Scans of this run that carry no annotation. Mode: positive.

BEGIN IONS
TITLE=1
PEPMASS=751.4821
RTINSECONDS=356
751.475 100
365.136 34
749.443 22
283.020 19
749.492 18
227.132 18
211.096 16
749.434 16
107.086 15
184.074 14
409.298 14
409.252 13
109.063 12
171.100 11
335.185 11
567.315 11
493.237 10
149.099 10
593.290 10
123.097 10
561.310 10
635.370 10
273.184 9
373.196 9
137.104 9
269.194 9
135.120 9
618.390 9
END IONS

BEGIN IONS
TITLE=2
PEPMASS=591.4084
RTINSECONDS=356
591.409 100
365.135 35
251.121 23
589.352 22
366.138 19
159.120 17
247.146 16
105.072 15
183.122 14
293.209 14
321.234 14
301.209 13
417.254 13
194.081 12
588.390 12
227.134 12
137.101 12
337.714 12
221.078 11
412.208 11
171.120 11
197.139 11
213.173 11
233.122 11
333.209 11
134.099 11
167.099 11
167.122 11
END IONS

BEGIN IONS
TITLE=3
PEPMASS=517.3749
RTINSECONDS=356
517.372 100
227.126 86
125.098 62
515.310 41
515.365 41
481.350 35
359.221 32
311.257 30
245.140 25
319.192 24
237.220 22
500.373 22
403.253 22
97.102 22
92.059 21
482.345 20
319.099 19
312.257 17
115.845 17
135.080 17
347.171 17
471.385 16
499.389 16
231.115 16
267.162 16
123.077 16
234.148 16
185.098 15
END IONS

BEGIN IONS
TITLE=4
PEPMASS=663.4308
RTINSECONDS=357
663.429 100
365.135 37
366.143 12
661.437 8
227.130 7
313.274 7
171.104 6
367.144 6
153.092 5
245.139 5
547.364 5
661.400 4
463.254 4
323.143 4
189.128 4
483.364 3
109.100 3
159.127 3
207.134 3
629.906 2
660.380 2
315.202 2
308.214 2
163.111 2
243.097 2
351.178 2
193.117 2
218.049 2
END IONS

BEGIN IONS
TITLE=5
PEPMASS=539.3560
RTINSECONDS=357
539.356 100
537.336 52
519.313 21
319.189 15
537.388 15
275.205 15
137.101 12
155.107 12
245.183 12
83.094 11
287.184 11
161.095 11
235.170 11
177.092 11
261.074 11
347.231 11
278.215 10
317.128 10
349.235 10
363.230 10
97.103 10
173.098 10
267.113 10
113.069 10
240.126 10
274.101 10
377.168 10
195.146 9
END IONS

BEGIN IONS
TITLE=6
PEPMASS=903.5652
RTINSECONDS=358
903.565 100
443.200 13
227.123 12
901.539 12
899.513 11
531.220 11
647.247 11
900.596 11
577.322 11
347.175 10
313.269 10
741.453 10
591.329 10
433.267 9
817.449 9
365.099 9
343.216 8
609.377 8
305.122 8
847.442 8
283.171 8
455.218 8
570.365 8
421.279 8
497.313 8
589.525 8
135.084 8
235.126 8
END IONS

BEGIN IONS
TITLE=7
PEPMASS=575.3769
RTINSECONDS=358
575.377 100
573.406 3
375.198 3
573.311 2
573.351 2
335.144 2
391.209 2
353.190 2
376.208 2
560.395 2
227.141 2
245.139 2
366.142 2
573.297 2
233.112 2
335.181 2
345.188 2
387.233 2
393.221 2
365.132 2
389.205 2
377.197 1
167.112 1
275.162 1
214.112 1
373.154 1
295.148 1
333.162 1
END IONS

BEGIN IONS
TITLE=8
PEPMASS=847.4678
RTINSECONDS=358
847.467 100
591.226 30
429.173 14
659.366 11
685.409 7
845.510 6
531.340 6
845.450 5
347.103 5
406.135 5
243.084 5
497.315 5
661.371 4
417.226 4
318.216 4
397.228 4
661.432 4
199.121 4
109.038 4
165.089 4
663.411 4
430.176 4
674.416 4
498.311 4
687.420 4
592.241 4
843.513 4
587.369 3
END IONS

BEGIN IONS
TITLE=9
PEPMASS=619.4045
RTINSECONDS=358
619.403 100
617.374 9
617.410 9
419.229 5
317.206 4
321.237 4
365.142 3
309.170 3
335.128 3
159.113 3
349.157 3
432.266 3
193.121 3
175.110 3
489.275 3
333.196 3
107.087 3
246.865 3
401.221 3
155.066 3
366.141 3
420.356 3
499.373 3
175.146 3
291.149 3
441.773 3
585.380 3
122.108 2
END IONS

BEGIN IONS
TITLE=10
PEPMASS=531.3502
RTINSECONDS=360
531.350 100
529.359 6
171.100 5
331.171 2
343.253 2
227.131 2
472.301 2
245.137 2
111.129 2
478.297 2
303.197 2
381.781 2
513.313 2
511.412 2
418.219 2
201.160 2
131.088 2
191.106 2
319.149 2
362.262 2
458.709 2
147.076 1
249.177 1
256.076 1
361.099 1
164.080 1
185.095 1
361.238 1
END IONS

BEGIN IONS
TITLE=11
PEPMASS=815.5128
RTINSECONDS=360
815.513 100
471.195 10
751.517 6
813.431 5
371.178 5
107.081 5
729.403 5
185.119 5
479.234 5
783.473 5
243.120 5
551.299 4
472.199 4
161.147 4
812.501 4
271.151 4
464.250 4
531.258 4
241.136 4
393.203 4
111.040 4
263.057 4
267.169 4
117.917 3
142.938 3
227.131 3
355.967 3
365.237 3
END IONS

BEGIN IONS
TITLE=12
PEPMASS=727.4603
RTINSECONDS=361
727.461 100
725.445 5
641.347 4
365.136 3
642.352 3
243.118 3
375.196 3
383.204 3
287.143 3
227.126 3
199.091 2
724.467 2
315.178 2
184.077 2
184.108 2
213.116 1
171.062 1
723.475 1
155.071 1
464.262 1
156.074 1
231.097 1
303.177 1
267.115 1
321.206 1
331.166 1
435.220 1
655.360 1
END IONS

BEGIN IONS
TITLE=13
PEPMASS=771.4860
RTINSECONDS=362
771.488 100
769.473 11
199.093 7
685.380 6
439.238 5
147.119 5
456.348 5
767.412 5
184.071 5
183.104 5
227.128 5
109.100 5
229.111 5
487.223 4
411.189 4
709.328 4
629.347 4
209.116 4
768.418 4
107.086 4
429.265 4
215.092 4
139.072 4
581.334 4
160.989 4
301.136 3
329.896 3
245.097 3
END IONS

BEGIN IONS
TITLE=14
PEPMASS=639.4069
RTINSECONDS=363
639.406 100
365.135 14
553.296 10
184.072 8
199.092 4
554.301 3
375.200 3
637.396 2
303.135 2
637.339 2
271.148 2
366.134 2
361.209 2
243.121 1
287.151 1
155.069 1
131.089 1
124.998 1
260.136 1
376.204 1
188.065 1
453.280 1
141.053 1
127.033 1
156.072 1
200.102 1
215.090 1
339.157 1
END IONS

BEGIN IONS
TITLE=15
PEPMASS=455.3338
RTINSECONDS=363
455.332 100
453.291 11
453.804 7
275.109 6
451.180 5
164.074 5
299.156 5
183.118 4
348.762 4
109.099 4
99.062 4
251.142 4
353.274 4
414.723 4
135.117 4
136.924 4
441.355 4
181.126 4
453.173 4
185.092 4
126.096 4
128.864 4
184.171 4
309.173 4
131.086 4
191.037 4
200.882 4
227.057 4
END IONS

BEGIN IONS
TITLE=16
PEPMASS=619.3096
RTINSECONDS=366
619.308 100
617.418 23
499.358 19
239.088 10
585.865 8
266.101 8
411.324 7
585.366 7
319.230 6
149.098 6
500.358 6
539.362 6
203.172 6
117.077 6
207.105 6
227.058 5
515.350 5
142.942 5
215.145 5
341.208 5
125.096 4
445.085 4
155.090 4
265.099 4
503.304 4
171.099 4
249.101 4
501.354 4
END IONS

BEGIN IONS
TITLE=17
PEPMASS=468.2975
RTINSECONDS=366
468.299 100
466.319 24
165.090 13
131.086 10
355.077 10
465.303 10
232.060 9
465.354 9
248.258 8
207.099 8
439.206 8
205.118 8
119.083 8
159.118 8
431.275 8
307.184 8
431.795 8
432.284 8
236.085 7
431.762 7
135.075 7
145.098 7
253.101 7
265.264 7
281.268 7
189.166 7
297.267 7
339.258 7
END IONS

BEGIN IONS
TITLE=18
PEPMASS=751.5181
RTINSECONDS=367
751.517 100
631.434 11
749.449 8
227.133 5
748.448 3
193.121 3
191.142 3
561.358 2
419.228 2
437.229 2
593.322 2
747.446 2
363.183 2
184.076 2
407.262 2
433.263 2
505.315 2
505.344 2
733.453 2
459.253 2
478.293 2
747.407 2
551.305 2
171.102 2
548.324 2
243.146 2
632.442 2
127.067 2
END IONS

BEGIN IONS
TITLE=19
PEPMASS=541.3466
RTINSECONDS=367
541.345 100
539.354 16
538.346 4
125.095 3
245.139 3
177.110 3
277.228 3
171.103 2
204.888 2
507.369 2
539.442 2
523.362 2
109.104 2
227.127 2
379.217 2
523.326 2
105.089 2
239.138 2
521.364 2
332.208 2
414.226 2
485.309 2
253.179 1
501.331 1
205.153 1
341.209 1
203.141 1
538.841 1
END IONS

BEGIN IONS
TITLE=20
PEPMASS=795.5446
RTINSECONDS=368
795.544 100
793.512 4
793.454 4
107.084 2
675.465 2
227.127 2
173.095 2
139.077 2
499.267 2
477.306 2
95.083 2
293.212 2
485.307 2
213.124 2
389.267 2
167.104 1
223.140 1
675.536 1
109.066 1
233.125 1
497.220 1
482.245 1
387.191 1
423.205 1
793.289 1
435.265 1
491.243 1
248.126 1
END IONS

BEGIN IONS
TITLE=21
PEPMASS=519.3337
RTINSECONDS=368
519.332 100
517.380 8
517.321 4
481.352 3
227.129 3
171.105 3
311.261 3
245.138 2
482.350 2
228.131 2
153.090 1
312.265 1
155.106 1
516.370 1
123.116 1
508.489 1
482.822 1
297.192 1
375.256 1
127.080 1
243.146 1
244.789 1
225.103 1
319.218 1
275.277 1
188.130 1
246.142 1
329.192 1
END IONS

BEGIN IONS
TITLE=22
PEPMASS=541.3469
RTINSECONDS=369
541.346 100
539.355 16
227.129 7
125.092 4
538.339 4
539.837 4
171.101 4
303.152 3
269.144 3
259.158 3
192.180 3
538.376 3
399.238 3
155.100 3
223.203 3
159.116 3
404.753 3
264.171 3
149.094 3
497.329 3
487.285 3
240.206 2
147.089 2
507.380 2
107.046 2
158.133 2
231.126 2
342.184 2
END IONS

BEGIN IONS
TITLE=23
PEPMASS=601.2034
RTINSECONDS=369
601.203 100
233.079 50
381.093 48
234.081 12
382.095 11
599.361 9
105.032 8
479.164 8
480.163 7
149.096 6
319.228 5
598.378 5
131.081 5
163.075 4
226.141 4
331.180 4
111.086 4
157.097 4
590.361 4
409.134 4
575.386 4
421.122 3
365.153 3
191.073 3
526.459 3
258.155 3
480.203 3
135.082 3
END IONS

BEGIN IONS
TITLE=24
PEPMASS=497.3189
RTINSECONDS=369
497.319 100
495.327 3
217.142 2
257.165 2
251.202 2
178.111 1
245.219 1
371.289 1
349.230 1
277.217 1
463.239 1
225.223 1
451.272 1
199.127 1
479.377 1
155.868 1
221.137 1
122.113 1
279.197 1
494.041 1
384.131 1
127.076 1
157.117 1
133.098 1
219.098 1
494.305 1
494.787 1
END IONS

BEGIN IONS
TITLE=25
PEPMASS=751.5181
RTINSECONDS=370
751.515 100
749.459 5
184.070 3
247.168 1
251.129 1
563.333 1
267.116 1
207.142 1
453.284 1
419.244 1
748.411 1
411.288 1
449.218 1
409.275 1
123.082 1
525.321 1
717.475 1
725.502 1
747.455 1
398.282 1
748.482 1
714.467 1
171.104 1
427.269 1
147.078 1
246.153 1
315.157 1
167.086 1
END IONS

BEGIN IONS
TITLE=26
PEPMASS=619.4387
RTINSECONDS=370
619.437 100
617.422 3
617.372 3
447.256 1
333.197 1
317.172 1
435.321 1
307.199 1
189.129 1
596.376 1
165.078 1
463.302 1
124.041 1
171.109 1
238.105 1
387.271 1
184.076 1
603.400 1
415.236 1
300.974 1
330.174 1
185.107 1
189.096 1
109.101 1
286.895 1
173.128 1
250.163 1
341.889 1
END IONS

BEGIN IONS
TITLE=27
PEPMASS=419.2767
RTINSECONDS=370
419.277 100
293.134 17
301.142 10
157.100 9
230.122 8
334.166 8
348.179 7
294.128 7
275.195 7
97.063 7
233.157 7
49.901 6
155.079 6
300.181 6
335.191 6
209.133 6
291.206 6
357.254 6
171.029 6
345.199 6
121.067 6
188.078 6
333.174 6
135.006 6
170.990 6
315.748 6
147.084 6
227.100 6
END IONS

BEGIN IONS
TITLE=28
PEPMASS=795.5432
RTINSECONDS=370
795.542 100
793.525 2
171.100 2
791.524 1
793.467 1
287.000 1
381.171 1
609.354 1
792.494 1
389.187 1
157.086 1
439.285 1
533.293 1
570.450 1
310.722 1
135.117 1
181.126 1
227.139 1
607.313 1
279.197 1
775.809 1
248.818 1
524.303 1
547.361 1
662.287 1
264.190 1
623.361 1
740.566 1
END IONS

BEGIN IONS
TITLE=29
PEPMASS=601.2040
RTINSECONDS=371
601.204 100
233.078 44
479.165 40
381.096 34
105.032 16
382.096 16
480.172 14
234.084 8
261.109 6
421.127 5
599.360 4
347.212 3
131.082 3
150.091 3
447.257 3
563.354 3
360.151 3
382.162 3
389.650 3
201.167 3
275.175 3
330.250 3
142.081 3
597.352 3
199.125 3
262.100 3
378.230 3
531.378 3
END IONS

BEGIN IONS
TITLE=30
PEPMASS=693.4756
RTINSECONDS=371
693.476 100
184.072 5
691.446 2
691.380 2
505.301 1
349.240 1
377.167 1
145.100 1
343.215 1
317.169 1
333.205 1
185.076 1
289.173 1
376.218 1
159.114 1
151.110 1
297.188 1
507.314 1
677.605 1
125.096 1
677.422 1
690.437 1
447.256 1
102.069 1
135.109 1
483.280 1
679.440 1
202.068 1
END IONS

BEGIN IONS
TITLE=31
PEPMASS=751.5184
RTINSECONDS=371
751.517 100
749.454 6
563.352 2
747.452 2
748.454 1
417.201 1
552.839 1
291.195 1
184.072 1
565.383 1
317.163 1
733.453 1
55.898 1
749.767 1
135.087 1
197.042 1
481.256 1
693.469 1
439.214 1
158.093 1
288.197 1
633.382 1
647.874 1
748.491 1
227.128 1
408.249 1
619.775 1
741.849 1
END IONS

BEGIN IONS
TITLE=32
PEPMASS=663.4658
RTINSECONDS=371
663.466 100
184.073 7
365.131 3
661.419 3
660.428 1
375.176 1
175.149 1
545.319 1
243.121 1
366.140 1
291.166 1
373.776 1
249.114 1
365.199 1
386.282 1
66.925 1
583.533 1
209.077 1
382.251 1
645.422 1
179.158 1
173.108 1
460.175 1
547.354 1
140.988 1
588.313 1
173.139 1
193.107 1
END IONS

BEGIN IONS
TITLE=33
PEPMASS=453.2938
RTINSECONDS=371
453.292 100
451.304 3
450.285 2
327.198 2
189.091 2
102.068 1
181.083 1
58.943 1
107.048 1
158.113 1
221.142 1
225.097 1
284.355 1
433.693 1
262.125 1
155.104 1
445.786 1
133.090 1
441.865 1
153.093 1
197.096 1
222.147 1
348.165 1
124.081 1
321.213 1
428.730 1
449.290 1
450.787 1
END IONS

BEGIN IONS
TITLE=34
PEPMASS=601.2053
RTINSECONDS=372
601.203 100
381.094 48
233.078 45
479.169 23
382.094 18
234.082 13
480.171 6
121.100 6
301.138 6
249.110 5
383.105 5
331.229 5
483.290 5
599.367 5
599.289 5
149.056 5
191.144 5
531.358 5
319.213 4
565.367 4
448.301 4
199.153 4
598.861 4
201.167 4
229.197 4
273.170 4
369.193 4
599.435 4
END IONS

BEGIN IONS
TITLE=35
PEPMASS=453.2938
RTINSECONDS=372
453.293 100
451.306 2
131.111 2
451.359 2
167.928 2
149.133 2
385.314 2
279.168 2
133.081 2
301.211 1
305.223 1
253.160 1
344.978 1
267.221 1
324.218 1
373.346 1
97.095 1
161.100 1
177.110 1
264.278 1
239.190 1
293.214 1
337.192 1
145.103 1
171.118 1
197.129 1
351.217 1
450.341 1
END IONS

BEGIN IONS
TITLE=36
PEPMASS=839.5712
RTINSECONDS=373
839.570 100
837.544 1
227.129 1
836.509 1
837.484 1
836.552 1
509.314 1
447.283 1
477.276 1
459.251 1
369.221 1
427.139 1
593.285 1
835.582 1
243.134 1
179.109 1
392.226 1
656.350 1
353.195 1
484.278 1
535.364 1
836.473 1
143.088 1
383.256 1
107.083 1
527.223 1
95.046 1
127.033 1
END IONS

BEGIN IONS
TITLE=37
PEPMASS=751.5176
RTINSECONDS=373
751.518 100
749.468 4
748.456 2
563.350 2
349.198 1
159.114 1
547.360 1
267.088 1
439.357 1
747.424 1
379.206 1
175.113 1
457.284 1
747.481 1
412.229 1
748.512 1
149.094 1
657.915 1
401.257 1
433.327 1
477.308 1
737.378 1
394.273 1
464.250 1
117.073 1
275.215 1
143.090 1
264.122 1
END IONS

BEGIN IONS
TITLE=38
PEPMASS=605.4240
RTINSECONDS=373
605.425 100
603.391 3
602.368 2
603.347 1
157.101 1
319.231 1
337.104 1
123.115 1
565.345 1
227.121 1
492.928 1
233.075 1
589.872 1
238.147 1
227.061 1
570.318 1
293.146 1
185.127 1
395.078 1
600.984 1
335.196 1
383.204 1
562.424 1
231.052 1
450.277 1
547.308 1
403.218 1
501.339 1
END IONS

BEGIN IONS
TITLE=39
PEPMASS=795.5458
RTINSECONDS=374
795.545 100
519.301 1
286.156 1
155.088 1
387.209 1
793.924 1
267.120 1
793.476 1
147.131 1
215.137 1
489.317 1
END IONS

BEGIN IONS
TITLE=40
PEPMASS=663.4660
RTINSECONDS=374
663.466 100
661.415 3
184.076 2
605.434 1
660.394 1
119.086 1
123.038 1
161.137 1
185.139 1
629.401 1
661.878 1
319.100 1
428.290 1
547.401 1
647.444 1
393.227 1
283.095 1
643.371 1
345.203 1
547.349 1
619.394 1
263.115 1
363.213 1
427.228 1
647.343 1
213.170 1
455.355 1
361.201 1
END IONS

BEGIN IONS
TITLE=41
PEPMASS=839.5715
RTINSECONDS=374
839.570 100
837.495 2
837.536 2
184.076 2
707.491 1
835.498 1
179.103 1
227.133 1
153.093 1
415.230 1
836.518 1
389.213 1
123.077 1
229.154 1
395.240 1
520.223 1
751.534 1
503.305 1
509.301 1
805.495 1
107.092 1
509.336 1
197.129 1
363.209 1
157.087 1
828.268 1
369.267 1
129.070 1
END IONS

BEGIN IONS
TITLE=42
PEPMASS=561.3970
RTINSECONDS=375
561.397 100
559.360 1
547.356 1
429.333 1
121.100 1
545.367 1
559.412 1
525.593 1
239.122 1
281.118 1
331.192 1
80.890 1
217.046 1
130.050 1
221.161 1
92.059 1
156.101 1
189.181 1
347.226 1
488.325 1
69.056 1
169.102 1
249.155 1
319.959 1
355.085 1
478.209 1
521.788 1
533.119 1
END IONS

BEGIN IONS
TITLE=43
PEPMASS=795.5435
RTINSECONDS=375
795.543 100
793.492 1
421.267 1
793.431 1
227.128 1
587.348 1
169.102 1
212.097 1
437.228 1
665.361 1
181.119 1
237.182 1
314.258 1
277.222 1
109.107 1
792.452 1
146.100 1
230.040 1
337.111 1
351.225 1
264.190 1
355.239 1
469.246 1
793.743 1
125.879 1
153.132 1
345.242 1
489.309 1
END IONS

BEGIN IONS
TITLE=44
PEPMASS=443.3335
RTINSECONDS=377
443.334 100
105.070 6
441.316 5
165.086 4
135.119 4
167.104 4
293.218 3
376.190 3
181.119 3
136.064 3
84.876 3
195.115 3
287.202 3
123.117 3
193.082 3
244.210 3
157.102 3
237.159 3
265.170 3
210.135 2
239.171 2
432.923 2
148.124 2
431.377 2
161.135 2
209.078 2
369.272 2
111.119 2
END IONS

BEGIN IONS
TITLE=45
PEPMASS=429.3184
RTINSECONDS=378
429.318 100
285.255 2
236.809 1
171.122 1
111.043 1
252.161 1
305.260 1
385.285 1
206.239 1
149.101 1
227.148 1
144.091 1
271.204 1
282.195 1
183.080 1
199.141 1
219.116 1
316.759 1
59.933 1
166.085 1
177.118 1
237.109 1
275.227 1
133.103 1
158.962 1
189.162 1
200.077 1
305.107 1
END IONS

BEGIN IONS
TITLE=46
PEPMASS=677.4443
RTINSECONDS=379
677.446 100
675.439 10
171.105 9
674.463 7
211.093 7
477.267 7
184.073 6
105.071 6
165.084 6
228.127 6
269.152 6
391.249 5
225.076 5
415.294 5
311.254 5
347.134 5
674.401 5
489.311 5
347.216 5
121.099 4
179.106 4
492.344 4
237.216 4
519.341 4
619.459 4
327.194 4
675.071 4
233.100 4
END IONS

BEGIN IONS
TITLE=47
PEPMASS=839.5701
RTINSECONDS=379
839.568 100
837.542 5
369.227 2
836.559 2
255.176 2
303.145 2
243.077 2
803.536 2
837.505 2
249.147 2
171.106 2
495.284 2
149.101 2
835.556 2
109.064 2
355.278 2
359.235 2
727.388 2
145.103 2
229.154 2
822.490 2
237.132 2
188.236 2
211.067 2
215.146 2
566.297 2
131.955 2
619.364 2
END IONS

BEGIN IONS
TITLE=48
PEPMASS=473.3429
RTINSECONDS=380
473.342 100
131.094 21
95.087 20
147.117 19
344.250 18
245.106 14
173.134 13
187.152 13
356.225 13
236.185 13
273.137 13
151.113 12
459.962 12
95.046 12
224.092 12
145.104 11
147.080 11
179.061 11
190.098 11
195.099 11
284.140 11
471.273 11
197.129 11
46.918 10
154.916 10
203.067 10
186.108 10
211.128 10
END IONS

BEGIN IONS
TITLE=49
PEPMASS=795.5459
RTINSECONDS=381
795.542 100
793.514 2
793.463 2
173.134 2
792.507 2
457.205 2
183.117 2
227.129 1
791.473 1
734.460 1
777.550 1
385.186 1
286.995 1
460.717 1
344.221 1
483.279 1
791.543 1
792.459 1
107.081 1
143.109 1
325.199 1
391.194 1
708.532 1
791.413 1
167.145 1
309.157 1
163.110 1
356.304 1
END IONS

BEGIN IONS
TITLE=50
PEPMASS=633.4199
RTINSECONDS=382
633.420 100
325.199 51
630.412 30
327.206 29
631.409 17
326.207 17
575.416 16
302.180 13
329.177 12
318.170 12
221.114 12
249.151 11
518.309 10
591.388 10
196.883 10
156.115 10
363.169 10
337.985 9
127.889 9
317.171 9
322.242 9
222.877 9
315.232 8
193.113 8
210.112 8
198.085 8
107.085 8
152.109 8
END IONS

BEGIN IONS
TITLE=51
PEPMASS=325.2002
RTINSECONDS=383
325.200 100
269.138 14
93.065 12
186.214 10
95.085 9
98.981 9
243.295 8
271.175 8
131.097 8
195.110 8
160.047 8
251.038 8
323.184 7
193.104 7
274.186 6
175.155 6
134.904 6
270.125 6
222.998 5
258.161 5
167.063 4
END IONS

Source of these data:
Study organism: Homo sapiens
Mass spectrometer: maXis
Study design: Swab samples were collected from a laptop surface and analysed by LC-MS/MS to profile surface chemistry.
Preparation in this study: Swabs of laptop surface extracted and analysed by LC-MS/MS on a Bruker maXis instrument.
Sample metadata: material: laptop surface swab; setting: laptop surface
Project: laptop v3
